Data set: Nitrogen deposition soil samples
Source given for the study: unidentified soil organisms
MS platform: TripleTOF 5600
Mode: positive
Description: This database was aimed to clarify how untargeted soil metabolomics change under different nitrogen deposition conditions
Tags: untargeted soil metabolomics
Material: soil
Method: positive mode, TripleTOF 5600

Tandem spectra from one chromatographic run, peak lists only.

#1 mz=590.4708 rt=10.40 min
**Large (over 15%)** 395.3696 573.2905 590.4696
**Small (up to 15%)** 80.0514 111.0445 129.0519 133.0903 155.0691 173.0807 201.1102 289.2846 291.2374 373.1838 395.3496 554.5128 555.4428 555.5027 572.4988 573.3152 573.3761 573.4211 573.4877

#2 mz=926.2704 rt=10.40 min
**Large (over 15%)** 281.0528 341.0231 342.0092 343.0041 355.0644 356.0704 356.0854 357.0693 371.1003 372.1027 373.1055 429.0922 430.0987 431.0927 431.1065 446.1228 447.1103 891.2306 891.2638 908.6268 909.7175 926.2668

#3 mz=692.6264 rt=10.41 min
**Large (over 15%)** 411.3568 411.3889 463.3833 495.4453 512.4886 656.5955 657.5479 674.5826 674.6673 692.6229
**Small (up to 15%)** 80.0513 149.1300 184.0627 382.3898 383.2575 411.3801 495.4325 512.5174 530.5153 657.6194 674.5111 675.5607

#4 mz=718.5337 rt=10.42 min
**Large (over 15%)** 384.3267 401.3521 665.5977 683.6069 701.6179
**Small (up to 15%)** 355.2981

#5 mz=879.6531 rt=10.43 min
**Large (over 15%)** 195.0352 384.3248 386.3453 401.3539 667.6032 685.6179 879.6460
**Small (up to 15%)** 105.0684 116.9700 134.9784 189.1622 403.3585 403.3935 451.2080 685.6658

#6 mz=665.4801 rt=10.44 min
**Large (over 15%)** 381.3878 383.4023 474.3141 530.3749 586.4382 647.6451
**Small (up to 15%)** 80.0511 100.1126 362.1924 364.3585 366.3767 418.2465 665.4863

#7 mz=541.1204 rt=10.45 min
**Large (over 15%)** 281.0526 541.1207
**Small (up to 15%)** 73.0486 147.0667 148.0690 207.0357 223.0731 248.9903 265.0219 282.0481 283.0493 284.0507 285.0490 286.0458 299.0629 326.9660 330.9657 341.0143 345.0160 420.0337 508.1096 524.1392

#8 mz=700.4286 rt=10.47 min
**Large (over 15%)** 384.3257 401.3516 665.5973 682.5896 683.6121 687.6368
**Small (up to 15%)** 105.0695 114.1291 281.0512 355.0728 355.2970 367.2924 371.0957 386.3485 387.3640 388.3488 399.3361 587.4605 647.5212 664.6080 665.5495 682.6429

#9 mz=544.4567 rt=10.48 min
**Large (over 15%)** 155.1419 355.2803 383.3180
**Small (up to 15%)** 57.0722 71.0870 81.0708 85.0998 95.0857 127.1106 137.1329 261.1090 282.2771 317.2743 356.2837 526.4560 526.4818 527.4856

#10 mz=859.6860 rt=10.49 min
**Large (over 15%)** 195.0369 647.6370 665.6452 859.6844
**Small (up to 15%)** 269.2484 381.3831 383.3950 666.6508 679.5992

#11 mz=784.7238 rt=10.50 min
**Large (over 15%)** 384.3236 403.3723 667.6147 685.6330 784.7266
**Small (up to 15%)** 100.1139 276.2381 276.2758 386.3388 401.3564 604.5242 622.5506 649.6603 726.6122 766.5582

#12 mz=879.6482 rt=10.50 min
**Large (over 15%)** 195.0360 667.5999 879.6506
**Small (up to 15%)** 116.9673 384.3225 386.3428 667.6221 685.6157 784.5851 826.6700

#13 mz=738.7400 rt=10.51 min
**Large (over 15%)** 381.3822 647.6405 665.6511
**Small (up to 15%)** 74.0979 364.3593 366.3701 383.4010 666.6536 667.6268 721.5391 721.5802 736.5312

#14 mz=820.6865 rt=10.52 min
**Large (over 15%)** 136.1104 384.3250 386.3417 403.3598 647.6568 667.5970 667.6190 685.6219 709.5776 709.6013 709.6283 785.5708
**Small (up to 15%)** 337.2754 355.2993 648.5270 668.5852 686.6226 709.6651 710.5910

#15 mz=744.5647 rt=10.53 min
**Large (over 15%)** 384.3258 386.3411 403.3673 667.6124 685.6223
**Small (up to 15%)** 311.2586 401.3553 547.4700 550.5164 744.5547

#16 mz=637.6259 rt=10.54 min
**Large (over 15%)** 355.3725 381.3777 619.6020 619.6343 637.6243
**Small (up to 15%)** 100.1088 100.1176 121.0992 338.3369 355.3976 364.3596 381.3892 509.2799 619.5261 619.5622

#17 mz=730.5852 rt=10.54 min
**Large (over 15%)** 386.3419 401.3502 403.3680 667.6122 685.6223
**Small (up to 15%)** 384.3255 694.6305

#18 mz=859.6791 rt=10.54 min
**Large (over 15%)** 195.0346 383.3982 384.3455 386.3426 647.6413 665.6597 665.7006 859.6721
**Small (up to 15%)** 105.0732 116.9675 131.0841 241.2108 364.3589 381.3670 381.4001 384.3098 401.3578 403.3577 403.3844 665.6276 667.5754 667.6118

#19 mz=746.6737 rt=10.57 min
**Large (over 15%)** 384.3246 401.3522 665.5961 683.6049 701.6137
**Small (up to 15%)** 355.2999 355.3175 403.3512 665.5535 668.6127 669.6187 687.6266 746.6785

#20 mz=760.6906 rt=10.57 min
**Large (over 15%)** 384.3273 401.3510 665.5977 683.6071 701.6169
**Small (up to 15%)** 395.3629 760.6860

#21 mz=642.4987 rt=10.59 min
**Large (over 15%)** 276.2320 318.2767 360.3257 563.4579
**Small (up to 15%)** 80.0504 297.1994 330.1738 339.2494 342.3026 355.2744 381.2881 481.4095 521.4097 589.5041 607.5092

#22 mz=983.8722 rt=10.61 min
**Large (over 15%)** 384.3297 401.3482 665.5948 683.6050 965.8360 983.8735
**Small (up to 15%)** 399.3663 402.3625 665.5515 947.8438 965.9102

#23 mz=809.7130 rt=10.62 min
**Large (over 15%)** 399.3623 411.3622
**Small (up to 15%)** 355.2957 384.3206 384.3408 401.3548 665.5844 724.6038 809.7083

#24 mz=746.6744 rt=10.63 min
**Large (over 15%)** 384.3263 401.3529 665.5966 683.6079 701.6153
**Small (up to 15%)** 355.3008 364.3558 381.3870 400.1025 666.5907 669.6249 693.6428 746.6843

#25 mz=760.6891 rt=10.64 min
**Large (over 15%)** 384.3283 401.3500 665.5950 683.6115 701.6130
**Small (up to 15%)** 395.3734 666.5923 702.6077 725.5436 760.6823

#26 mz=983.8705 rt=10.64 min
**Large (over 15%)** 384.3246 401.3508 665.5917 965.8482 983.8720
**Small (up to 15%)** 131.0915 663.5744 664.5787 666.5718 683.5946 683.6064 683.6397 947.8299 947.8723 965.8900

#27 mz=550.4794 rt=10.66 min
**Large (over 15%)** 550.4762
**Small (up to 15%)** 80.0505 109.0684 278.2753 532.4879

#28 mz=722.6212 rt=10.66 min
**Large (over 15%)** 722.6202
**Small (up to 15%)** 113.0966 386.3350 443.3826 550.5019 550.6251 551.5081 637.4273 637.4799 645.5156 645.6197 663.6396 665.6424 667.5916 669.5930 705.4697 705.6348

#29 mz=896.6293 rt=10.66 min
**Large (over 15%)** 369.2650 387.2759 717.5427 722.6367 723.6036 896.6313
**Small (up to 15%)** 85.0323 97.0289 127.0377 145.0558 195.0359 381.3857 401.2888 401.3050 681.5038 699.5128 699.5385 722.5889 722.6121 723.6319 756.5328 861.5800

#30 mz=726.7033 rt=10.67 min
**Large (over 15%)** 381.3783 645.6265 663.6351 681.6459
**Small (up to 15%)** 364.3565 649.6362 667.6324 681.6136
